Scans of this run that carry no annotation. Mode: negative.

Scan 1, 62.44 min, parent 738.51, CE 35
strong (>30%): 279.18
medium (5-30%): 280.26 476.21
weak (<5%): 477.18 668.51 669.26 670.13 672.99 691.85 692.97

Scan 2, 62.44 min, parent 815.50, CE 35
strong (>30%): 537.27 559.14
medium (5-30%): 538.45 560.17 756.47 766.26
weak (<5%): 555.22 764.36 768.28 769.28

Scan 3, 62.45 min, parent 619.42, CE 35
strong (>30%): 350.27 482.62 550.62 552.78 573.46
medium (5-30%): 409.40 464.81 483.99 549.62 551.64

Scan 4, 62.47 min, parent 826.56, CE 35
strong (>30%): 766.27
medium (5-30%): 764.30 767.42
weak (<5%): 279.27 758.34 778.19 779.19

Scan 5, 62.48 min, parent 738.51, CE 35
strong (>30%): 279.19
medium (5-30%): 280.32 476.11
weak (<5%): 458.37 477.11 641.10 668.55 691.44 692.85 718.60

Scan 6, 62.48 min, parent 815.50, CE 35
strong (>30%): 537.21 559.21
medium (5-30%): 538.29 560.27 764.26 767.56
weak (<5%): 756.50 766.49 768.54 795.23

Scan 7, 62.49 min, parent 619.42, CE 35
strong (>30%): 549.62 550.66 551.77 572.64 573.83
medium (5-30%): 352.87 462.97 464.80 483.38 571.56

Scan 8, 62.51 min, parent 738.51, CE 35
strong (>30%): 279.29
medium (5-30%): 280.31 476.23
weak (<5%): 458.42 477.24 668.64 672.72 673.64 691.07 692.77

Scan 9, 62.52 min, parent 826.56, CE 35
strong (>30%): 766.35
medium (5-30%): 764.30 765.60 767.35
weak (<5%): 279.28 756.50 778.08 778.92 779.84 780.70

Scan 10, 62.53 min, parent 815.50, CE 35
strong (>30%): 537.18 559.21
medium (5-30%): 538.27 560.27 756.44 766.41 768.05 768.91
weak (<5%): 746.47 764.42

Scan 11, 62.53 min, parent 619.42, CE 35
strong (>30%): 549.61 550.77 551.70 572.67 573.70
medium (5-30%): 350.38 462.68 464.97 483.12 552.83

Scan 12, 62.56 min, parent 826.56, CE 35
strong (>30%): 766.33
medium (5-30%): 764.32 765.54 767.33
weak (<5%): 279.25 756.39 779.78 781.02

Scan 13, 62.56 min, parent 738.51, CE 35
strong (>30%): 279.14
medium (5-30%): 280.31 476.15
weak (<5%): 458.28 477.22 641.19 669.15 690.74 692.29 692.97

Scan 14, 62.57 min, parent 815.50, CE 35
strong (>30%): 537.23 559.18
medium (5-30%): 538.27 560.23 766.27 768.96
weak (<5%): 555.32 746.61 756.34 767.52

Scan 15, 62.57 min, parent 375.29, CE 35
strong (>30%): 328.58 330.03 330.79 331.81
medium (5-30%): 307.07 308.06 316.90 332.76
weak (<5%): 305.96 357.57

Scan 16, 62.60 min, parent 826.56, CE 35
strong (>30%): 766.24
medium (5-30%): 764.19 767.31
weak (<5%): 279.26 756.23 780.14 781.02

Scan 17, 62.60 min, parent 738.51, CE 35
strong (>30%): 279.15
medium (5-30%): 280.18 476.14
weak (<5%): 477.12 600.59 668.97 670.56 672.99 690.54 692.93

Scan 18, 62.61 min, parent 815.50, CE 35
strong (>30%): 537.19 559.19
medium (5-30%): 538.42 560.25 756.37 766.05 769.04
weak (<5%): 555.30 767.78 769.98

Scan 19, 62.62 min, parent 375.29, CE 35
strong (>30%): 329.81 330.73
medium (5-30%): 305.84 306.95 328.80 331.72 332.77
weak (<5%): 269.91 307.98 357.16

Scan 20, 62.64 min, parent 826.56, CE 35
strong (>30%): 766.35
medium (5-30%): 764.25 765.75 767.36
weak (<5%): 279.23 757.46 778.03 779.51

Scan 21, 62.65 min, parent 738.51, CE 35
strong (>30%): 279.19
medium (5-30%): 280.16 476.20
weak (<5%): 458.09 477.36 668.81 670.76 672.81 691.31 693.21

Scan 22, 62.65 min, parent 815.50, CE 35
strong (>30%): 537.13 559.17 560.20
medium (5-30%): 538.26 766.35 768.94
weak (<5%): 756.52 768.14 769.81 770.56

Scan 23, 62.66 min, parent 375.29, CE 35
strong (>30%): 328.77 329.85 330.76
medium (5-30%): 306.04 307.01 331.82 332.81
weak (<5%): 290.76 308.00 375.02

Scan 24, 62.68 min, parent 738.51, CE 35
strong (>30%): 279.18
medium (5-30%): 280.32 476.20
weak (<5%): 458.14 477.15 668.44 669.07 670.44 691.82 693.39

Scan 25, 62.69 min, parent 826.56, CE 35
strong (>30%): 766.30
medium (5-30%): 764.36 765.49 767.31
weak (<5%): 756.11 763.66 779.34 780.24

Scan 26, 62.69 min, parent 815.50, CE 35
strong (>30%): 537.24 559.19 560.21
medium (5-30%): 538.36 747.16 767.79
weak (<5%): 669.74 756.46 766.47 769.70

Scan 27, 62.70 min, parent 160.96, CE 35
strong (>30%): 124.89 160.96
medium (5-30%): 125.99 131.99
weak (<5%): 96.79 112.96 127.08 143.02

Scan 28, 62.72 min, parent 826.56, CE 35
strong (>30%): 766.36
medium (5-30%): 764.28 765.62 767.37
weak (<5%): 279.25 780.09

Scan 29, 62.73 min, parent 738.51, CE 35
strong (>30%): 279.17
medium (5-30%): 280.24 476.17
weak (<5%): 458.17 477.08 641.32 668.60 669.29 670.50 693.15

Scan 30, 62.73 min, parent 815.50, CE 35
strong (>30%): 537.31 559.24 560.23
medium (5-30%): 538.41
weak (<5%): 561.24 577.14 662.53 756.41 767.75 769.33

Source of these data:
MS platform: Thermo Scientific LTQ FT
Repository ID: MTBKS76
